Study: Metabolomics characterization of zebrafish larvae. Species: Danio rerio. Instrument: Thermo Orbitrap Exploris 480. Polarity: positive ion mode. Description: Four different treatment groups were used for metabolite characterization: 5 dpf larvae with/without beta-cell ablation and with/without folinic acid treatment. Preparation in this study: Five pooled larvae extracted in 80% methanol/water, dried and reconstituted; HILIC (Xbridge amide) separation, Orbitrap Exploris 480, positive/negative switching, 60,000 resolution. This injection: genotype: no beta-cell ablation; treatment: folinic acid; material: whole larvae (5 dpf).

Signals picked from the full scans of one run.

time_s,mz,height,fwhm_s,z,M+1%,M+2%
141,510.249,1.2e5,5,-,-,-
141,546.364,1.2e5,5,-,-,-
141,773.646,1.2e5,10,-,-,-
141,803.676,1.2e5,7,-,-,-
141,310.238,1.1e5,7,-,-,-
141,254.212,1.1e5,5,-,-,-
141,324.184,1.1e5,14,-,-,-
141,207.174,9.9e4,6,-,-,-
141,788.655,9.9e4,5,-,-,-
141,263.237,9.8e4,6,-,-,-
141,324.201,9.4e4,3,-,-,-
141,284.185,9.1e4,14,-,-,-
141,682.541,8.6e4,6,-,-,-
141,273.254,8.5e4,7,-,-,-
141,332.171,7.9e4,5,-,-,-
141,318.228,7.8e4,12,-,-,-
141,191.143,7.6e4,5,-,-,-
141,341.316,7.2e4,6,-,-,-
141,292.227,7.1e4,6,-,-,-
141,192.138,7.1e4,7,-,-,-
141,267.123,6.9e4,3,-,-,-
141,191.179,6.9e4,6,-,-,-
142,400.306,6.9e5,5,1,23,-
142,193.159,6.2e5,5,1,13,-
142,183.078,6.0e5,5,-,-,-
142,344.243,5.7e5,10,1,24,-
142,775.652,5.5e5,9,-,-,-
142,445.120,5.0e5,8,1,40,23
142,253.155,4.6e5,5,-,-,-
142,464.131,4.4e5,8,-,-,-
142,294.243,4.3e5,6,1,23,-
142,242.211,4.2e5,5,-,-,-
142,311.179,4.2e5,3,-,-,-
142,294.264,4.1e5,7,-,-,-
142,281.175,4.0e5,12,-,-,-
142,322.078,3.8e5,7,1,25,-
142,226.180,3.5e5,5,-,-,-
142,299.062,3.4e5,8,-,-,-
142,308.280,3.3e5,7,-,-,-
142,302.196,3.0e5,8,-,-,-
142,254.175,3.0e5,5,-,-,-
142,246.170,2.8e5,5,-,-,-
142,255.123,2.7e5,8,-,-,-
142,269.175,2.7e5,11,-,-,-
142,351.238,2.6e5,3,-,-,-
142,292.121,2.6e5,3,-,-,-
142,239.128,2.5e5,7,-,-,-
142,193.122,2.5e5,5,-,-,-
142,300.180,2.4e5,9,-,-,-
142,253.144,2.4e5,10,-,-,-
142,195.138,2.3e5,16,-,-,-
142,197.154,2.3e5,5,-,-,-
142,179.143,2.2e5,6,-,-,-
142,277.237,2.2e5,5,-,-,-
142,257.175,2.1e5,12,-,-,-
142,167.055,2.1e5,8,-,-,-
142,235.169,2.0e5,10,-,-,-
142,221.154,2.0e5,9,-,-,-
142,279.093,2.0e5,12,-,-,-
142,248.059,2.0e5,8,-,-,-
142,211.133,2.0e5,13,-,-,-
142,352.306,1.9e5,6,-,-,-
142,167.107,1.8e5,7,-,-,-
142,316.175,1.7e5,6,-,-,-
142,123.081,1.7e5,7,-,-,-
142,190.071,1.7e5,7,-,-,-
142,279.159,1.7e5,14,-,-,-
142,229.180,1.6e5,5,-,-,-
142,338.163,1.6e5,4,-,-,-
142,312.182,1.6e5,5,-,-,-
142,195.101,1.6e5,5,-,-,-
142,230.175,1.5e5,6,-,-,-
142,265.144,1.5e5,9,-,-,-
142,179.107,1.5e5,16,-,-,-
142,161.132,1.5e5,7,-,-,-
142,241.143,1.5e5,24,-,-,-
142,197.117,1.4e5,16,-,-,-
142,759.629,1.4e5,10,-,-,-
142,804.679,1.3e5,12,-,-,-
142,285.170,1.3e5,10,-,-,-
142,281.051,1.3e5,7,-,-,-
142,244.154,1.3e5,12,-,-,-
142,307.248,1.3e5,5,-,-,-
142,95.086,1.3e5,7,-,-,-
142,295.154,1.2e5,6,-,-,-
142,151.112,1.2e5,14,-,-,-
142,153.091,1.2e5,11,-,-,-
142,764.551,1.2e5,21,-,-,-
142,235.133,1.2e5,10,-,-,-
142,314.269,1.1e5,7,-,-,-
142,230.139,1.1e5,8,-,-,-
142,177.127,1.1e5,16,-,-,-
142,338.290,1.1e5,6,-,-,-
142,324.275,1.1e5,5,-,-,-
142,383.279,1.1e5,8,-,-,-
142,191.107,1.1e5,7,-,-,-
142,281.138,1.0e5,10,-,-,-
142,219.138,1.0e5,16,-,-,-
142,163.112,1.0e5,15,-,-,-
142,315.253,1.0e5,9,-,-,-
142,522.248,9.7e4,6,-,-,-
142,165.164,9.6e4,5,-,-,-
142,350.305,9.5e4,7,-,-,-
142,281.267,9.4e4,11,-,-,-
142,310.168,9.3e4,11,-,-,-
142,280.248,9.2e4,7,-,-,-
142,219.174,9.2e4,7,-,-,-
142,339.217,9.0e4,9,-,-,-
142,351.216,9.0e4,14,-,-,-
142,320.207,8.8e4,6,-,-,-
142,149.133,8.7e4,5,-,-,-
142,183.174,8.3e4,5,-,-,-
142,333.206,8.2e4,12,-,-,-
142,340.257,8.1e4,7,-,-,-
142,308.222,7.9e4,3,-,-,-
142,300.062,7.5e4,6,-,-,-
142,690.515,7.1e4,5,-,-,-
142,121.101,6.9e4,7,-,-,-
143,239.139,1.7e5,5,-,-,-
143,271.202,7.0e4,3,-,-,-
144,280.264,5.2e5,11,-,-,-
144,239.164,4.7e5,10,-,-,-
144,272.149,4.1e5,9,1,19,-
144,465.128,2.5e5,8,1,35,-
144,269.138,2.4e5,9,-,-,-
144,440.358,2.3e5,7,-,-,-
144,269.211,2.2e5,17,-,-,-
144,291.253,2.2e5,7,-,-,-
144,212.164,2.2e5,9,-,-,-
144,301.119,2.0e5,5,-,-,-
144,286.165,1.8e5,9,-,-,-
144,243.159,1.7e5,6,-,-,-
144,382.280,1.6e5,5,-,-,-
144,293.196,1.6e5,6,-,-,-
144,396.332,1.6e5,8,-,-,-
144,271.154,1.6e5,14,-,-,-
144,149.045,1.5e5,9,-,-,-
144,310.222,1.5e5,5,-,-,-
144,590.390,1.5e5,4,-,-,-
144,207.138,1.5e5,12,-,-,-
144,284.222,1.4e5,8,-,-,-
144,332.207,1.4e5,12,-,-,-
144,290.196,1.4e5,10,-,-,-
144,262.165,1.3e5,5,-,-,-
144,373.140,1.2e5,3,-,-,-
144,335.279,1.2e5,5,-,-,-
144,299.102,1.1e5,3,-,-,-
144,335.102,1.1e5,3,-,-,-
144,165.127,1.1e5,12,-,-,-
144,400.233,1.0e5,4,-,-,-
144,370.295,1.0e5,14,-,-,-
144,420.278,9.8e4,3,-,-,-
144,324.289,8.8e4,8,-,-,-
144,857.514,8.5e4,6,-,-,-
144,366.194,8.3e4,5,-,-,-
144,558.422,8.2e4,5,-,-,-
144,814.558,8.1e4,16,-,-,-
144,321.264,7.7e4,3,-,-,-
144,315.180,7.7e4,5,-,-,-
144,304.212,7.5e4,5,-,-,-
145,620.437,7.3e5,7,1,34,-
145,664.463,4.4e5,8,1,42,-
145,654.332,3.6e5,8,1,40,-
145,484.384,2.2e5,7,-,-,-
145,637.305,1.8e5,8,1,39,-
145,409.133,1.7e5,5,-,-,-
145,528.411,1.6e5,7,-,-,-
145,179.064,1.6e5,14,-,-,-
145,216.159,1.4e5,6,-,-,-
145,183.138,1.4e5,10,-,-,-
145,290.142,1.3e5,12,-,-,-
145,260.186,1.3e5,10,-,-,-
145,500.380,1.3e5,6,-,-,-
145,300.110,1.3e5,3,-,-,-
145,322.295,1.2e5,6,-,-,-
145,428.231,1.1e5,5,-,-,-
145,422.130,1.0e5,5,-,-,-
145,308.153,1.0e5,6,-,-,-
145,244.227,8.9e4,5,-,-,-
145,173.165,7.7e4,5,-,-,-
145,278.142,2.3e5,5,-,-,-
145,356.073,2.0e5,6,-,-,-
145,260.149,1.5e5,7,-,-,-
145,296.152,7.8e4,12,-,-,-
146,288.181,1.8e5,9,-,-,-
146,240.080,6.9e4,3,-,-,-
147,198.149,1.2e5,6,-,-,-
147,242.175,1.1e5,7,-,-,-
147,230.048,8.1e4,3,-,-,-
147,182.081,7.6e4,7,-,-,-
147,234.134,7.2e4,3,-,-,-
147,430.280,7.1e4,4,-,-,-
147,634.417,7.1e4,3,-,-,-
147,230.211,5.2e5,5,1,15,-
147,316.212,3.2e5,12,-,-,-
147,708.489,3.0e5,7,1,48,-
147,324.238,2.8e5,5,-,-,-
147,292.158,2.0e5,7,-,-,-
147,344.134,1.6e5,5,-,-,-
147,318.191,1.5e5,14,-,-,-
147,832.512,1.5e5,7,1,55,-
147,360.239,1.4e5,18,-,-,-
147,213.112,1.3e5,13,-,-,-
147,620.365,1.0e5,4,-,-,-
147,840.569,8.2e4,9,-,-,-
147,170.118,8.2e4,12,-,-,-
147,240.160,8.0e4,8,-,-,-
147,319.194,7.0e4,5,-,-,-
148,442.338,2.9e5,5,-,-,-
148,313.085,2.6e5,5,-,-,-
148,752.515,2.2e5,7,-,-,-
148,202.144,2.1e5,5,-,-,-
148,263.164,2.1e5,12,-,-,-
148,274.201,1.9e5,13,-,-,-
148,336.311,1.6e5,7,-,-,-
148,293.150,1.5e5,5,-,-,-
148,317.114,1.4e5,5,-,-,-
148,660.490,1.4e5,5,-,-,-
148,790.672,1.3e5,12,-,-,-
148,598.621,9.5e4,9,-,-,-
148,294.154,8.1e4,6,-,-,-
148,329.196,6.9e4,7,-,-,-
149,208.170,2.5e5,5,-,-,-
149,791.675,1.9e5,11,-,-,-
149,572.437,1.7e5,7,-,-,-
149,97.065,1.4e5,15,-,-,-
149,517.331,1.4e5,4,-,-,-
149,346.223,1.1e5,9,-,-,-
149,180.102,9.2e4,6,-,-,-
149,340.233,8.8e4,5,-,-,-
149,359.236,6.9e5,6,-,-,-
149,303.073,5.4e5,5,-,-,-
149,290.160,3.7e5,5,-,-,-
149,367.269,3.6e5,5,-,-,-
149,898.544,3.6e5,5,1,45,-
149,168.035,3.3e5,5,-,-,-
149,782.497,3.0e5,5,1,39,-
149,193.101,2.3e5,4,-,-,-
149,272.222,2.0e5,5,-,-,-
149,345.185,2.0e5,3,-,-,-
149,616.463,2.0e5,6,-,-,-
149,621.488,1.9e5,5,1,43,-
149,254.212,1.8e5,5,-,-,-
149,319.284,1.7e5,5,-,-,-
149,344.262,1.5e5,4,-,-,-
149,389.251,1.5e5,3,-,-,-
149,278.160,1.4e5,5,-,-,-
149,335.294,1.4e5,7,-,-,-
149,229.143,1.4e5,7,-,-,-
149,264.196,1.4e5,7,-,-,-
149,796.543,1.4e5,6,-,-,-
149,750.537,1.3e5,8,-,-,-
149,89.835,1.3e5,7,-,-,-
149,401.980,1.3e5,3,-,-,-
149,474.307,1.2e5,4,-,-,-
149,468.390,1.1e5,7,-,-,-
149,213.149,1.1e5,16,-,-,-
149,228.159,1.1e5,6,-,-,-
149,390.249,1.1e5,5,-,-,-
149,540.259,1.0e5,3,-,-,-
149,830.494,1.0e5,5,-,-,-
149,380.337,9.9e4,6,-,-,-
149,647.502,9.1e4,5,-,-,-
149,192.059,9.1e4,6,-,-,-
149,676.499,8.8e4,5,-,-,-
149,93.057,8.6e4,5,-,-,-
149,204.084,7.9e4,24,-,-,-
149,199.169,7.4e4,5,-,-,-
149,329.233,7.1e4,9,-,-,-
149,247.167,7.1e4,10,-,-,-
150,151.033,4.5e5,7,-,-,-
150,77.039,4.3e5,4,-,-,-
150,319.068,3.9e5,3,-,-,-
150,343.259,2.8e5,5,-,-,-
150,274.111,2.7e5,5,-,-,-
150,336.202,2.2e5,5,-,-,-
150,201.015,2.1e5,3,-,-,-
150,95.068,1.7e5,5,-,-,-
150,285.080,1.6e5,5,-,-,-
150,335.045,1.5e5,4,-,-,-
150,792.518,1.3e5,6,-,-,-
150,152.040,1.2e5,5,-,-,-
150,181.159,1.2e5,5,-,-,-
150,424.363,1.2e5,7,-,-,-
150,119.060,1.2e5,6,-,-,-
150,163.087,7.8e4,5,-,-,-
151,198.185,2.5e5,6,-,-,-
151,249.170,1.9e5,6,-,-,-
151,223.133,1.9e5,6,-,-,-
151,366.003,1.8e5,7,-,-,-
151,283.154,1.5e5,16,-,-,-
151,304.082,1.4e5,6,-,-,-
151,599.624,1.2e5,12,-,-,-
151,163.148,1.2e5,4,-,-,-
151,371.004,8.3e4,12,-,-,-
151,121.076,7.7e4,7,-,-,-
151,806.570,4.2e5,6,1,60,-
151,155.106,2.2e5,8,-,-,-
151,858.522,2.1e5,7,-,-,-
151,109.101,1.4e5,9,-,-,-
151,789.664,1.4e5,12,-,-,-
151,512.416,1.4e5,7,-,-,-
151,860.540,1.0e5,14,-,-,-
151,301.164,1.0e5,7,-,-,-
151,478.301,8.6e4,3,-,-,-
151,207.159,8.1e4,7,-,-,-
151,370.189,8.1e4,4,-,-,-
151,388.234,7.7e4,5,-,-,-
151,294.137,7.4e4,10,-,-,-
151,350.327,7.4e4,8,-,-,-
151,262.101,7.3e4,4,-,-,-
152,135.055,1.6e5,3,-,-,-
152,556.443,1.1e5,7,-,-,-
152,286.165,7.3e4,4,-,-,-
153,358.089,5.8e5,5,1,15,-
153,153.041,4.4e5,3,-,-,-
153,455.051,2.7e5,5,-,-,-
153,113.096,1.9e5,5,-,-,-
153,518.333,1.3e5,7,-,-,-
153,173.117,9.4e4,12,-,-,-
153,247.154,7.0e4,6,-,-,-
153,857.517,4.0e5,7,-,-,-
153,649.520,3.1e5,7,1,37,-
153,786.601,2.7e5,7,1,55,-
153,183.101,1.8e5,8,-,-,-
153,808.581,1.6e5,9,-,-,-
153,204.105,1.3e5,9,-,-,-
153,324.993,8.8e4,4,-,-,-
153,780.554,8.1e4,5,-,-,-
154,326.254,5.5e5,5,1,17,-
154,257.222,5.4e5,5,1,15,-
154,822.528,3.5e5,11,1,50,-
154,256.263,2.8e5,6,1,15,-
154,202.180,1.5e5,6,-,-,-
154,258.206,1.2e5,5,-,-,-
154,100.063,9.5e4,7,-,-,-
154,784.585,8.2e4,5,-,-,-
154,210.102,7.5e4,7,-,-,-
154,355.096,6.9e4,3,-,-,-
155,124.087,4.3e5,5,-,-,-
155,240.196,2.4e5,5,-,-,-
155,888.560,3.1e5,8,1,44,-
155,228.079,1.5e5,5,-,-,-
155,562.359,9.4e4,9,-,-,-
156,255.997,6.3e5,16,-,-,-
156,345.221,2.6e5,9,-,-,-
156,325.248,9.7e4,5,-,-,-
156,242.211,8.6e4,6,-,-,-
156,370.280,7.8e4,5,-,-,-
157,188.082,5.5e5,4,1,11,-
157,876.558,5.1e5,9,1,51,-
157,272.132,4.4e5,16,-,-,-
157,583.255,4.0e5,5,1,38,-
157,354.337,4.0e5,12,1,25,-
157,158.117,3.6e5,10,-,-,-
157,758.570,2.8e5,7,1,55,-
157,446.095,2.8e5,5,1,21,-
157,774.601,2.1e5,21,-,-,-
157,564.555,2.1e5,8,-,-,-
157,732.554,1.5e5,6,1,69,-
157,611.504,1.4e5,8,-,-,-
157,581.240,1.3e5,4,-,-,-
157,748.585,1.1e5,8,1,48,-
157,331.075,1.1e5,3,-,-,-
157,537.149,9.1e4,10,-,-,-
157,265.253,8.1e4,9,-,-,-
157,81.620,7.4e4,5,-,-,-
157,519.139,7.1e4,10,-,-,-
157,137.071,6.4e5,5,-,-,-
157,355.070,3.8e5,12,-,-,-
157,257.995,3.3e5,17,-,-,-
157,566.336,2.9e5,5,1,35,-
157,599.503,2.5e5,9,1,45,-
157,266.106,2.1e5,6,-,-,-
157,336.326,1.5e5,11,-,-,-
157,720.556,1.5e5,5,1,46,-
157,343.205,1.1e5,9,-,-,-
157,215.128,1.1e5,5,-,-,-
157,582.245,8.2e4,3,-,-,-
159,169.076,9.6e4,8,-,-,-
159,706.541,7.5e4,7,-,-,-
159,247.210,7.3e4,11,-,-,-
160,82.053,5.4e5,23,-,-,-
160,387.079,4.5e5,4,1,12,-
160,811.529,2.2e5,14,-,-,-
160,188.165,1.7e5,4,-,-,-
160,859.531,1.6e5,12,-,-,-
160,270.206,1.6e5,4,-,-,-
160,156.077,1.2e5,7,-,-,-
160,341.153,1.1e5,7,-,-,-
160,273.135,9.6e4,14,-,-,-
160,864.643,9.2e4,22,-,-,-
160,554.238,8.9e4,4,-,-,-
160,311.233,7.5e4,5,-,-,-
160,357.067,7.2e4,7,-,-,-
160,816.647,7.2e5,24,-,-,-
160,563.551,4.3e5,7,-,-,-
160,346.332,3.9e5,7,1,16,-
160,878.574,2.8e5,8,1,49,-
160,211.169,2.7e5,5,-,-,-
